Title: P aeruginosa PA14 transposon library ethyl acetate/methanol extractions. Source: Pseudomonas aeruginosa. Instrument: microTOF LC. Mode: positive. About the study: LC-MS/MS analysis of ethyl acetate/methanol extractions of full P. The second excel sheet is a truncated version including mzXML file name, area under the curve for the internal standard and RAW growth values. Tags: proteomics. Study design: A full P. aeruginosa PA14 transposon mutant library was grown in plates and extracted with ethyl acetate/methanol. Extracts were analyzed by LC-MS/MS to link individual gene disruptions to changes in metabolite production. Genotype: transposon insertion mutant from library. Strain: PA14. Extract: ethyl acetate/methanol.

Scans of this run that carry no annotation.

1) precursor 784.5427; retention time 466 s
122.0981:100
123.0986:12
124.0888:11
207.1051:2
439.2072:2
495.2698:6
496.2781:3
551.3319:4
552.3339:3
607.3907:3

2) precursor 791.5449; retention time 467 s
129.1041:100
130.1006:8
130.1613:69
131.1642:13
440.2202:5
496.2781:9
497.2524:7
552.3315:6
702.4634:5

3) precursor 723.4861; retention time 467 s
439.2077:6
495.2685:19
496.2695:8
551.3223:15
552.3337:5
607.3857:10
608.4003:8
663.4620:6
685.4379:100
686.4401:7

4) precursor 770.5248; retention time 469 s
108.0827:100
109.0814:17
240.9602:10
495.2721:7
663.4721:8
685.4290:9
685.8416:5
686.4461:9
726.3835:8
727.4056:8

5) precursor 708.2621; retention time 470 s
299.0233:8
383.0855:16
433.1212:10
495.2657:12
551.3338:8
651.2126:17
667.2390:100
668.2423:30
669.2363:26
670.2368:14

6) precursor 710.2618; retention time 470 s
299.0225:9
317.0357:13
383.0808:9
433.1190:10
439.2002:11
651.2033:21
667.2423:100
668.2391:32
669.2392:49
670.2437:20

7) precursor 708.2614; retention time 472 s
317.0363:16
383.0786:13
433.1078:15
495.2630:23
551.3341:18
607.3856:15
651.2084:12
667.2330:100
668.2307:31
669.2292:49

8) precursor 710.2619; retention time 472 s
299.0186:13
333.0579:13
383.0848:14
495.2639:18
607.3846:21
664.4560:10
667.2354:100
668.2393:27
669.2335:68
670.2239:11

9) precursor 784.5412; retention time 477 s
122.0967:100
123.0986:18
124.0898:11
314.2248:9
316.7723:10
439.1752:9
551.3295:12
607.3802:22
608.3783:8
748.7266:10

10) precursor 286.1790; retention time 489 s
146.0621:21
147.0660:24
159.0695:17
172.0717:27
175.0613:100
176.0831:22
186.0554:78
188.0712:48
214.1450:16
284.3395:22

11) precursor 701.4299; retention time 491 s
140.0472:9
190.1299:11
215.1336:9
270.1612:10
307.2587:12
344.3014:7
461.2877:8
548.5479:7
681.4593:6
701.4250:100

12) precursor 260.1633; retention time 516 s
146.0600:8
159.0679:9
172.0789:6
175.0604:49
176.0650:14
186.0528:8
188.0726:17
215.1148:7
258.1521:7
260.1602:100
